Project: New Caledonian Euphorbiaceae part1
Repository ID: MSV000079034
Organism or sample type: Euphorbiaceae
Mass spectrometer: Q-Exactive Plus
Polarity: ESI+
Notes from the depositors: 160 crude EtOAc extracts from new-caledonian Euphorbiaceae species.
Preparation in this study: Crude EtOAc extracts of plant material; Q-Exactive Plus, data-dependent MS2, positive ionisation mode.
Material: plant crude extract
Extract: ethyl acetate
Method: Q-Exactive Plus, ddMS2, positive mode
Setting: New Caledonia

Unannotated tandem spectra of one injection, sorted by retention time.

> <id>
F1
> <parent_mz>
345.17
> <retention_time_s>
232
m/z	intensidade
313.034	100
330.036	92
314.038	19
331.040	14
285.039	12
315.012	11
209.044	8
329.028	5
149.096	4
109.101	3
312.026	3
$$$$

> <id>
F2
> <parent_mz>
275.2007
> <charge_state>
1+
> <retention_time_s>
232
m/z	intensidade
133.101	100
275.200	95
119.085	70
105.070	67
147.116	65
91.054	47
95.086	44
67.055	42
93.070	40
107.085	39
81.070	39
121.101	36
131.085	35
69.070	34
159.117	33
145.101	32
149.096	29
109.101	29
79.055	24
55.055	24
117.070	20
135.117	12
83.086	12
135.081	11
161.132	11
257.118	10
257.153	10
157.101	10
$$$$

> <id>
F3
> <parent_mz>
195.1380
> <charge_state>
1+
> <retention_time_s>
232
m/z	intensidade
81.070	100
135.117	76
93.070	63
81.034	61
67.055	53
95.086	50
133.101	39
107.086	38
79.055	32
91.054	30
159.116	29
149.132	28
121.065	26
83.050	25
195.137	25
177.127	23
97.065	22
121.101	20
117.070	19
131.086	19
90.948	16
69.070	16
118.925	15
83.086	15
135.080	15
95.049	13
105.070	12
136.935	12
$$$$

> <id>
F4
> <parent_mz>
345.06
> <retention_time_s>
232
m/z	intensidade
313.034	100
330.036	92
345.060	72
314.038	18
285.039	12
315.012	11
331.040	10
149.096	7
329.028	6
209.044	5
69.034	3
$$$$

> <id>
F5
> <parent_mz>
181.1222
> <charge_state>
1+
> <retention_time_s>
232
m/z	intensidade
111.044	100
181.122	55
107.086	32
125.060	29
135.117	29
163.111	22
135.080	20
93.070	20
145.101	19
55.055	17
95.086	17
57.071	16
121.101	12
116.972	11
83.049	10
81.070	7
121.065	7
67.055	7
109.065	6
111.080	6
153.128	5
85.065	5
171.065	5
105.070	5
97.065	5
109.101	5
79.055	5
113.060	4
$$$$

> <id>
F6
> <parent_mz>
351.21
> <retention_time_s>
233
m/z	intensidade
351.214	100
119.085	8
107.086	7
79.055	6
81.070	6
55.055	6
133.102	6
231.107	6
121.101	6
109.101	5
95.086	5
213.097	5
313.849	5
69.070	5
121.065	4
99.045	4
145.102	4
147.116	4
149.131	4
$$$$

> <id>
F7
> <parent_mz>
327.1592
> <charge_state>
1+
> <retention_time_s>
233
m/z	intensidade
161.096	100
151.039	59
327.158	52
135.080	43
133.101	37
135.044	26
69.034	25
163.075	24
74.061	22
105.070	22
109.065	19
119.086	19
95.049	18
161.060	16
137.023	16
89.060	16
203.107	15
281.154	13
123.045	13
107.086	12
313.072	9
309.148	8
79.055	8
93.070	8
95.086	7
285.110	7
109.102	7
267.138	7
$$$$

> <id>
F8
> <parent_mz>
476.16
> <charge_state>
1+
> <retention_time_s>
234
m/z	intensidade
476.161	100
89.060	2
459.271	2
153.018	2
114.092	1
95.086	1
124.863	1
$$$$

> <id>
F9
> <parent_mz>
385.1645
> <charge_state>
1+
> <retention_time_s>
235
m/z	intensidade
247.096	100
339.159	74
219.101	41
165.055	26
203.106	23
324.136	17
340.163	16
308.140	15
188.083	14
191.107	14
151.075	11
248.100	10
229.085	8
172.088	7
165.091	6
232.073	6
177.090	6
293.117	6
385.161	6
204.078	5
201.091	5
325.141	5
309.111	5
159.080	5
328.130	4
220.104	4
189.089	4
309.145	4
$$$$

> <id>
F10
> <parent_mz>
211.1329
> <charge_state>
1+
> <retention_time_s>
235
m/z	intensidade
81.034	100
83.086	52
81.070	45
83.050	42
95.086	34
95.049	34
67.055	34
55.055	31
119.086	31
91.055	30
79.055	25
105.070	24
133.101	22
93.070	21
193.122	20
147.116	19
97.102	19
69.070	19
157.101	17
107.086	16
175.112	15
129.070	15
111.081	14
131.085	14
109.101	13
109.065	11
121.102	11
97.065	10
$$$$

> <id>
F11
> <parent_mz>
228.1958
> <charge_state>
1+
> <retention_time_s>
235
m/z	intensidade
95.086	100
109.101	65
81.070	43
83.086	41
67.055	31
97.101	24
69.070	22
175.148	20
55.055	19
133.101	15
119.086	13
93.070	11
212.066	10
147.117	8
111.080	8
107.086	7
123.117	7
97.065	7
91.055	6
57.070	5
71.050	5
210.185	5
137.096	5
105.070	5
149.132	5
96.089	4
85.065	4
110.105	4
$$$$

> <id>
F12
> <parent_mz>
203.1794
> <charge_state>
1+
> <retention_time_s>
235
m/z	intensidade
203.179	100
147.117	59
95.086	56
119.086	56
109.101	44
107.086	35
105.070	34
133.101	32
81.070	27
161.133	25
175.148	21
84.960	20
93.070	19
121.101	19
123.117	11
69.070	8
67.055	7
145.101	7
91.054	6
135.116	5
110.105	5
161.096	5
180.984	3
157.101	3
148.120	3
120.089	3
55.055	3
106.073	2
$$$$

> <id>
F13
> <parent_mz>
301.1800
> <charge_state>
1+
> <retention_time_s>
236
m/z	intensidade
301.179	100
135.080	90
69.034	80
93.070	80
145.101	79
107.086	79
95.086	74
189.127	72
119.086	69
213.128	68
171.117	68
81.070	65
123.080	60
161.096	60
195.116	59
157.101	58
121.101	58
133.101	57
109.065	56
163.112	55
199.112	55
105.070	54
255.173	54
241.159	53
97.065	53
283.169	52
159.117	49
69.071	49
$$$$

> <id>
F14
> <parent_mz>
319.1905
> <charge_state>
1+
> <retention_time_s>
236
m/z	intensidade
137.060	100
109.101	81
139.075	63
109.065	49
93.070	44
69.034	39
121.065	34
119.086	33
111.081	33
95.086	31
107.086	31
121.101	29
135.117	25
177.127	24
81.070	24
159.117	22
133.101	21
69.070	20
67.055	20
97.065	19
135.080	18
167.070	18
105.070	17
95.050	16
145.101	16
111.044	14
163.112	14
137.096	13
$$$$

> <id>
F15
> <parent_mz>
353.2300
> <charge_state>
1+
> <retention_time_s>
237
m/z	intensidade
353.229	100
95.086	3
81.070	3
67.055	3
105.034	3
215.086	2
119.085	2
123.081	2
107.085	2
195.101	2
133.101	2
160.119	2
105.070	2
54.988	2
83.049	2
93.070	2
95.049	2
127.975	1
135.081	1
107.145	1
$$$$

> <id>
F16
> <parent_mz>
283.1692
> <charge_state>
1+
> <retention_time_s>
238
m/z	intensidade
283.169	100
241.122	71
265.159	53
195.117	38
69.034	33
223.148	33
199.111	33
213.127	31
69.070	30
225.127	26
157.101	24
183.117	23
241.158	23
255.174	22
237.164	21
181.101	21
247.148	20
171.117	18
223.112	18
187.112	17
119.086	17
185.096	16
171.080	15
145.101	15
185.132	15
135.080	14
81.070	14
159.117	14
$$$$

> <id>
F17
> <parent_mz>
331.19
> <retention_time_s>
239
m/z	intensidade
149.060	100
69.034	38
139.075	37
121.065	32
93.070	29
107.086	22
60.045	20
135.081	17
267.174	16
123.081	15
298.180	15
137.060	13
137.096	12
205.086	12
285.184	12
149.096	11
225.128	11
81.070	10
111.080	10
95.086	9
175.112	9
95.049	9
119.085	9
219.138	8
159.081	8
203.107	8
121.101	8
295.169	8
$$$$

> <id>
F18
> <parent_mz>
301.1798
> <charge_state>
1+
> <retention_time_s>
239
m/z	intensidade
135.080	100
69.034	93
145.101	90
161.096	86
107.086	81
189.127	79
95.086	75
95.050	74
119.086	70
121.101	64
133.101	63
109.065	61
105.070	61
93.070	56
109.101	56
81.070	55
149.096	53
157.101	52
121.065	50
123.081	48
159.117	47
301.179	44
67.055	44
171.116	43
283.169	41
131.086	38
143.086	36
213.127	36
$$$$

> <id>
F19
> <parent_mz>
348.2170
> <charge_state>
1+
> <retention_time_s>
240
m/z	intensidade
149.060	100
69.034	61
139.075	57
93.070	28
121.065	27
107.086	24
135.080	17
123.080	17
149.096	16
85.065	13
95.086	13
119.086	12
137.096	12
159.117	12
81.070	11
131.085	11
201.128	11
209.133	11
105.070	11
121.101	11
159.081	10
219.138	10
109.065	10
113.060	10
111.081	10
225.127	10
133.102	10
213.127	10
$$$$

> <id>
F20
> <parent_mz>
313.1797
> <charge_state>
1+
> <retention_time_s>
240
m/z	intensidade
149.060	100
121.065	41
93.070	39
149.096	27
313.180	21
69.034	20
107.086	17
267.174	17
135.080	16
225.127	13
183.117	12
295.169	12
139.076	12
189.127	11
211.112	11
95.049	11
109.065	10
81.070	10
225.163	10
95.086	9
121.101	9
285.184	9
105.070	9
169.101	8
67.055	8
133.101	8
185.096	8
91.055	8
$$$$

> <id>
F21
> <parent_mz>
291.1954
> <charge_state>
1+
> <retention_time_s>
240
m/z	intensidade
119.086	100
135.080	99
81.070	90
147.080	83
145.101	71
131.086	59
107.086	51
79.055	51
93.070	51
117.070	48
109.065	47
55.055	47
97.102	46
273.185	46
105.070	45
67.055	42
161.096	34
91.055	34
121.065	34
95.086	32
291.195	31
157.101	30
249.148	30
121.101	29
83.086	29
57.034	28
125.096	27
149.096	25
$$$$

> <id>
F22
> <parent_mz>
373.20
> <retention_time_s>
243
m/z	intensidade
373.198	100
69.070	5
355.191	4
95.086	4
151.039	3
90.038	3
137.060	3
165.055	3
285.151	3
257.119	3
213.128	3
187.076	3
219.102	3
175.040	2
75.048	2
$$$$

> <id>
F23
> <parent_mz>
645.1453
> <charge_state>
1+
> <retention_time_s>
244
m/z	intensidade
181.049	100
151.039	32
153.018	14
182.053	6
$$$$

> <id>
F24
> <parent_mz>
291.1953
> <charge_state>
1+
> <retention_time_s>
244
m/z	intensidade
57.034	100
135.080	97
81.070	69
119.086	62
91.055	60
109.065	60
147.080	54
131.086	52
93.070	50
145.101	48
67.055	46
117.070	44
107.086	43
105.070	41
79.055	38
55.055	34
273.185	32
95.086	31
85.065	31
149.096	31
217.159	28
157.101	27
159.116	27
143.085	27
133.101	27
97.101	26
121.101	25
109.101	24
$$$$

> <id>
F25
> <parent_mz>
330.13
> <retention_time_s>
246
m/z	intensidade
300.086	100
301.090	13
315.110	12
330.133	11
$$$$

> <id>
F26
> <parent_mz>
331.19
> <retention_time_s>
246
m/z	intensidade
300.086	100
301.090	99
316.113	14
315.110	10
302.092	9
331.187	4
83.049	3
$$$$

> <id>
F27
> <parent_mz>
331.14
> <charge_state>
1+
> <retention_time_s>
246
m/z	intensidade
300.086	100
301.090	39
315.110	11
316.113	6
331.137	5
302.092	4
$$$$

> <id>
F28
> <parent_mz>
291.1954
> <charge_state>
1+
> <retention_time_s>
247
m/z	intensidade
147.080	100
119.086	98
81.070	76
97.101	60
145.101	50
79.055	46
273.185	44
67.055	43
107.086	41
91.055	41
131.085	41
125.096	40
55.055	40
117.070	35
93.070	35
105.070	30
95.086	30
291.195	28
135.080	28
83.086	26
121.065	26
109.101	22
121.101	22
161.096	21
69.070	21
107.050	21
249.148	20
129.070	20
$$$$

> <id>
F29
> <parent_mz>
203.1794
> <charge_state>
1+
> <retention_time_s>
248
m/z	intensidade
203.179	100
95.086	56
147.117	40
109.101	34
107.086	27
133.101	20
121.101	20
161.132	18
105.070	17
81.070	16
119.086	16
93.070	12
175.148	9
69.070	7
123.117	6
67.055	4
84.960	4
96.089	4
148.120	4
135.117	3
91.055	3
79.055	2
108.089	2
83.086	2
110.105	2
55.055	2
162.136	2
134.104	2
$$$$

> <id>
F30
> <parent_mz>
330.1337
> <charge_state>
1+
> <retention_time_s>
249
m/z	intensidade
300.086	100
315.110	13
301.090	11
330.133	10
$$$$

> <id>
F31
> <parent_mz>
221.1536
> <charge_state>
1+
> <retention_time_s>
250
m/z	intensidade
93.070	100
107.086	94
161.132	50
81.070	47
203.179	45
95.086	42
119.086	34
105.070	33
79.055	31
221.153	30
121.101	23
185.132	21
147.117	20
133.101	19
69.070	18
109.101	15
91.054	12
175.147	12
95.049	12
203.143	11
159.117	11
143.086	11
55.055	10
83.086	10
123.081	8
174.985	7
161.096	7
131.086	7
$$$$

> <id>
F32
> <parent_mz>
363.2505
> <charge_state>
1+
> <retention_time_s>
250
m/z	intensidade
363.250	100
141.052	28
65.098	4
142.056	1
109.101	1
$$$$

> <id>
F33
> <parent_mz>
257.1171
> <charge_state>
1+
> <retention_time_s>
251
m/z	intensidade
211.111	100
99.044	62
183.117	60
119.049	50
169.101	42
71.050	41
197.096	41
193.101	31
257.117	31
239.106	23
105.070	22
129.070	22
196.088	17
155.085	14
212.115	14
109.028	14
198.103	12
168.093	12
145.101	11
184.120	11
215.107	10
131.085	10
157.064	9
157.101	6
171.081	6
141.070	5
81.070	5
67.055	5
$$$$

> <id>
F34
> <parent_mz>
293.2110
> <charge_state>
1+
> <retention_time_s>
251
m/z	intensidade
69.070	100
81.070	90
95.086	53
67.055	52
81.034	47
93.070	47
105.070	39
293.210	34
133.101	33
79.055	32
91.055	32
119.086	30
107.086	29
95.049	26
135.117	25
145.101	24
151.112	22
149.096	22
159.117	21
275.200	21
123.080	20
55.055	20
163.112	20
107.049	20
251.106	19
99.081	18
131.086	18
83.086	18
$$$$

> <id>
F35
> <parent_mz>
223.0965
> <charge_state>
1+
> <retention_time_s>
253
m/z	intensidade
149.023	100
155.974	33
177.956	26
62.019	15
156.982	10
150.026	9
177.055	6
200.972	6
95.086	6
93.070	5
159.945	5
81.070	5
107.085	5
$$$$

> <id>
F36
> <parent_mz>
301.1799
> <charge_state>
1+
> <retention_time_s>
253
m/z	intensidade
95.086	100
179.034	97
107.086	89
145.101	86
123.081	79
149.096	74
159.117	73
119.086	69
109.102	69
301.179	64
93.070	64
133.101	62
109.065	60
199.148	59
255.211	59
81.071	54
121.101	54
135.080	53
157.101	52
147.117	51
105.070	51
171.116	49
69.034	47
95.049	46
185.133	46
69.070	42
121.065	42
131.086	42
$$$$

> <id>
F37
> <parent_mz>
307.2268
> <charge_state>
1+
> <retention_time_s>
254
m/z	intensidade
289.216	100
109.065	63
165.127	57
107.086	47
81.070	41
261.221	38
95.086	32
163.112	31
105.070	30
93.070	27
121.065	27
147.117	25
69.070	25
119.086	24
225.043	23
109.101	22
251.164	22
55.055	20
177.127	20
135.080	20
290.219	19
161.132	19
121.101	19
79.055	19
67.055	18
133.101	17
145.101	16
97.101	16
$$$$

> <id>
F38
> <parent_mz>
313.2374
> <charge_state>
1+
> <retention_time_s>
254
m/z	intensidade
121.101	100
81.070	98
93.070	93
95.086	77
69.070	70
137.096	70
109.101	67
67.055	58
107.086	54
97.102	50
79.055	45
135.117	40
119.085	36
139.112	35
83.086	33
55.055	30
133.101	30
125.096	27
105.070	26
97.065	25
91.055	25
123.081	22
149.133	18
147.117	17
83.050	16
145.101	16
161.133	15
71.050	15
$$$$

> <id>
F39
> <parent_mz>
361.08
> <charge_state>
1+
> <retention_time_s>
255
m/z	intensidade
345.056	100
329.061	55
346.058	30
361.082	25
330.032	19
314.038	15
330.065	14
344.050	13
300.059	7
328.056	6
331.035	6
301.065	5
286.042	5
315.041	5
316.053	5
302.037	4
327.046	4
$$$$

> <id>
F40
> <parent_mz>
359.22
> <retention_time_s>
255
m/z	intensidade
344.052	100
328.058	59
329.029	18
345.056	16
313.034	15
329.062	9
343.045	8
299.055	6
300.062	5
285.039	5
301.035	5
326.041	4
315.050	4
314.040	3
$$$$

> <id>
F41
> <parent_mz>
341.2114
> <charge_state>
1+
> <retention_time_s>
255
m/z	intensidade
219.102	100
341.211	76
285.148	36
69.070	32
257.117	25
201.091	22
165.055	18
267.138	13
109.101	12
220.105	11
177.055	11
229.086	11
203.070	10
121.101	9
243.101	8
181.050	8
323.201	8
189.054	7
95.086	7
263.129	6
81.070	6
163.039	6
107.086	5
203.106	5
217.086	5
239.144	5
286.153	5
93.070	5
$$$$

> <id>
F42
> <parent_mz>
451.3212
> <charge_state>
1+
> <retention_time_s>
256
m/z	intensidade
119.086	100
201.164	93
107.086	92
187.148	88
95.086	86
121.101	81
145.101	79
159.117	78
133.101	73
81.070	68
213.164	68
109.102	65
199.148	62
185.133	53
173.132	50
105.070	50
147.117	49
161.132	47
175.148	41
93.070	40
131.086	40
135.117	38
123.117	36
171.117	30
189.164	29
83.050	28
405.316	28
211.148	27
$$$$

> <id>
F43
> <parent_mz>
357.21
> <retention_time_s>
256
m/z	intensidade
344.052	100
328.057	57
343.045	42
315.050	32
300.027	32
217.086	21
329.029	20
284.031	15
313.034	14
287.055	14
339.195	12
235.096	10
219.101	8
312.026	8
299.055	6
300.062	6
199.075	6
357.205	5
326.042	5
285.039	5
301.034	5
283.132	4
135.116	4
69.070	4
109.101	4
165.054	3
297.039	3
256.035	3
$$$$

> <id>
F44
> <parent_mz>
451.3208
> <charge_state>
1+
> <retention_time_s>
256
m/z	intensidade
119.086	100
107.086	91
187.148	87
95.086	83
121.101	77
133.101	76
145.101	74
201.164	71
159.117	61
213.164	58
109.101	57
81.070	57
199.148	56
173.132	55
161.132	46
93.070	44
147.117	44
185.132	44
105.070	39
175.148	39
135.117	38
123.117	34
131.086	31
171.117	30
63.949	29
189.164	29
83.050	28
188.151	24
$$$$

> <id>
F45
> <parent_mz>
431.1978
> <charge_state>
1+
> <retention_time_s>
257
m/z	intensidade
220.087	100
431.198	83
313.145	49
237.113	25
195.092	11
221.090	10
314.147	8
238.117	3
119.060	3
$$$$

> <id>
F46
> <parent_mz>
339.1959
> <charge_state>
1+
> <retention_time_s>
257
m/z	intensidade
217.086	100
339.195	72
199.075	54
283.133	30
69.070	24
109.101	20
201.091	18
95.086	17
107.086	16
81.070	15
171.080	14
165.055	14
121.101	13
135.117	12
143.086	12
93.070	11
231.101	10
218.089	10
203.070	10
321.184	10
177.055	10
133.101	10
257.117	9
219.102	9
265.123	9
189.055	9
119.086	9
57.071	8
$$$$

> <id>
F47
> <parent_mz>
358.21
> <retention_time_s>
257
m/z	intensidade
344.052	100
328.058	58
329.029	19
313.034	14
283.133	10
219.101	9
343.045	9
339.195	8
299.055	7
315.049	6
285.039	5
340.198	4
326.042	4
191.070	4
301.033	4
300.063	4
217.085	4
219.067	4
300.026	3
69.071	3
284.137	3
$$$$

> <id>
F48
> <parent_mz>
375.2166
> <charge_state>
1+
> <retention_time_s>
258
m/z	intensidade
339.195	100
375.215	70
69.070	31
357.206	24
269.153	20
340.200	20
283.133	16
203.107	10
219.101	9
201.091	8
217.086	8
213.091	7
301.143	7
203.070	7
271.133	7
109.102	4
107.086	4
259.133	3
$$$$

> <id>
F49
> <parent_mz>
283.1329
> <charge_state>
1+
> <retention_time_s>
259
m/z	intensidade
283.133	100
239.107	62
240.114	52
245.081	19
183.044	9
241.118	9
227.070	9
185.059	7
184.051	4
236.879	4
157.065	3
199.075	3
231.899	3
69.070	3
81.070	3
265.195	3
107.086	2
223.147	2
171.116	2
95.086	2
197.096	2
89.060	2
213.889	2
105.070	2
157.101	2
119.086	2
169.101	2
211.148	2
$$$$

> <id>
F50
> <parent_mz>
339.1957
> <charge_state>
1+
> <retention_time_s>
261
m/z	intensidade
339.195	100
217.086	54
283.133	48
69.070	36
219.101	33
199.075	22
107.086	21
121.101	20
165.055	20
201.090	20
265.122	19
203.070	19
109.101	19
81.070	18
95.086	18
257.117	16
135.117	16
321.184	16
231.102	15
119.085	15
241.085	15
177.055	14
239.143	14
205.085	13
93.070	12
241.122	12
189.054	11
133.101	11
$$$$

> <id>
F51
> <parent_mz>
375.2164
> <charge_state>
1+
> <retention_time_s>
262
m/z	intensidade
81.034	100
339.195	63
375.215	55
95.049	38
121.065	17
69.071	16
251.143	14
269.154	13
143.086	13
81.071	11
357.206	10
340.199	10
109.065	10
297.148	10
157.102	10
159.117	10
203.107	6
159.080	6
279.138	6
201.090	5
93.070	5
271.133	5
223.113	5
145.101	5
119.086	5
105.070	5
283.133	5
173.097	5
$$$$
